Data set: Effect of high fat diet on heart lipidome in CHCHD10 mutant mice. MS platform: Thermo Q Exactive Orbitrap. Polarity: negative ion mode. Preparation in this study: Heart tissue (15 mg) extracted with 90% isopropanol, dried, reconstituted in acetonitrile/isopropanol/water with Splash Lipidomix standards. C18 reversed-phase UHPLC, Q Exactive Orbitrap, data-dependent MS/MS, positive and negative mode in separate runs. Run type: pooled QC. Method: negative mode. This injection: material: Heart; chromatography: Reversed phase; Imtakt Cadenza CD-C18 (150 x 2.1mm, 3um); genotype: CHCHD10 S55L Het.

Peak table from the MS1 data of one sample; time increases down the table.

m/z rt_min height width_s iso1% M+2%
928.5344 14.28 1.1e5 5 - -
892.5536 14.28 1.0e6 12 38 -
1026.5070 14.28 1.5e5 8 - -
814.5379 14.29 6.1e5 10 50 27
293.1755 14.29 4.8e5 43 - -
960.5385 14.30 2.7e5 12 37 -
989.5394 14.30 2.0e5 12 - -
233.1544 14.30 1.6e5 141 - -
868.5343 14.30 1.5e5 5 - -
1023.4913 14.30 1.2e5 10 - -
1083.6260 14.30 1.2e5 4 - -
866.5297 14.31 6.5e5 12 - -
932.5190 14.31 3.5e5 14 - -
945.5561 14.31 1.8e5 8 - -
1024.4892 14.31 1.2e5 4 - -
242.1761 14.31 1.2e5 5 - -
218.5191 14.31 9.5e4 4 - -
218.6424 14.32 2.7e5 11 - -
918.5473 14.32 1.2e5 6 - -
1006.5239 14.34 1.3e5 10 - -
236.1048 14.34 1.3e5 9 - -
1062.4933 14.34 1.3e5 9 - -
851.5633 14.35 2.0e5 8 - -
1166.9883 14.36 1.4e5 5 - -
796.5203 14.37 3.1e5 11 - -
820.5139 14.37 2.9e5 10 - -
633.4950 14.37 1.3e5 11 - -
216.4964 14.38 1.6e5 6 - -
795.5162 14.40 5.0e5 13 - -
857.4314 14.40 3.6e5 8 54 -
632.4922 14.40 3.1e5 11 - -
988.4790 14.41 2.0e5 7 - -
846.5279 14.41 1.5e5 5 - -
379.2680 14.41 1.4e5 6 - -
734.4754 14.42 5.0e5 11 48 -
915.4765 14.42 3.2e5 10 45 -
977.4720 14.43 2.0e5 3 - -
957.4421 14.43 1.9e5 5 - -
959.4441 14.43 1.2e5 5 - -
942.4937 14.44 5.9e5 14 - -
